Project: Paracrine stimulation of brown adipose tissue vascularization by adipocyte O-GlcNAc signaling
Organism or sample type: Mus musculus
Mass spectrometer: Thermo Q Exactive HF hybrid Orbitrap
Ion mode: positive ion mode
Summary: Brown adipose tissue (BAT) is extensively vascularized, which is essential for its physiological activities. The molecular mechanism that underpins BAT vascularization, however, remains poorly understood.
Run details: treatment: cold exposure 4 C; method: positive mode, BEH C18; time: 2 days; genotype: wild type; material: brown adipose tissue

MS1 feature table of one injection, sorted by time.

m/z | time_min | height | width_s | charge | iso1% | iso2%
317.196 | 9.02 | 5.8e5 | 2 | - | - | -
156.139 | 9.02 | 5.6e5 | 3 | - | - | -
269.616 | 9.02 | 5.4e5 | 3 | - | - | -
343.332 | 9.02 | 4.9e5 | 3 | - | - | -
331.212 | 9.02 | 4.5e5 | 2 | - | - | -
182.154 | 9.03 | 1.9e6 | 3 | 1 | 12 | -
212.165 | 9.03 | 1.7e6 | 3 | 1 | 21 | -
226.180 | 9.03 | 1.2e6 | 3 | 1 | 15 | -
250.141 | 9.03 | 1.1e6 | 3 | - | - | -
476.278 | 9.03 | 6.1e5 | 3 | 1 | 30 | -
263.237 | 9.03 | 5.5e5 | 6 | - | - | -
205.144 | 9.03 | 4.0e5 | 3 | - | - | -
299.258 | 9.03 | 4.0e5 | 3 | - | - | -
210.149 | 9.03 | 3.3e5 | 3 | - | - | -
267.193 | 9.04 | 2.9e6 | 2 | 1 | 15 | -
227.201 | 9.04 | 1.4e6 | 3 | 1 | 13 | -
209.190 | 9.04 | 7.2e5 | 3 | - | - | -
255.193 | 9.04 | 4.9e5 | 3 | - | - | -
329.164 | 9.04 | 4.0e5 | 2 | - | - | -
262.238 | 9.04 | 3.7e5 | 2 | - | - | -
197.152 | 9.04 | 3.3e5 | 3 | - | - | -
271.167 | 9.07 | 4.9e5 | 3 | - | - | -
249.185 | 9.07 | 4.5e5 | 3 | - | - | -
468.309 | 9.08 | 4.0e6 | 3 | 1 | 22 | -
263.132 | 9.08 | 1.7e6 | 2 | - | - | -
308.295 | 9.08 | 1.4e6 | 5 | 1 | 26 | -
207.175 | 9.08 | 1.2e6 | 2 | - | - | -
225.185 | 9.08 | 8.5e5 | 3 | - | - | -
348.287 | 9.08 | 7.0e5 | 5 | 1 | 21 | -
281.105 | 9.08 | 6.2e5 | 2 | - | - | -
253.631 | 9.08 | 5.9e5 | 3 | - | - | -
278.107 | 9.08 | 4.9e5 | 2 | - | - | -
281.142 | 9.08 | 4.9e5 | 3 | - | - | -
279.180 | 9.08 | 4.8e5 | 3 | - | - | -
322.131 | 9.08 | 3.9e5 | 2 | - | - | -
295.158 | 9.08 | 3.8e5 | 3 | - | - | -
324.290 | 9.08 | 3.5e5 | 6 | - | - | -
315.232 | 9.08 | 3.2e5 | 2 | - | - | -
189.164 | 9.08 | 3.2e5 | 3 | - | - | -
290.639 | 9.09 | 2.3e6 | 2 | 2 | 28 | -
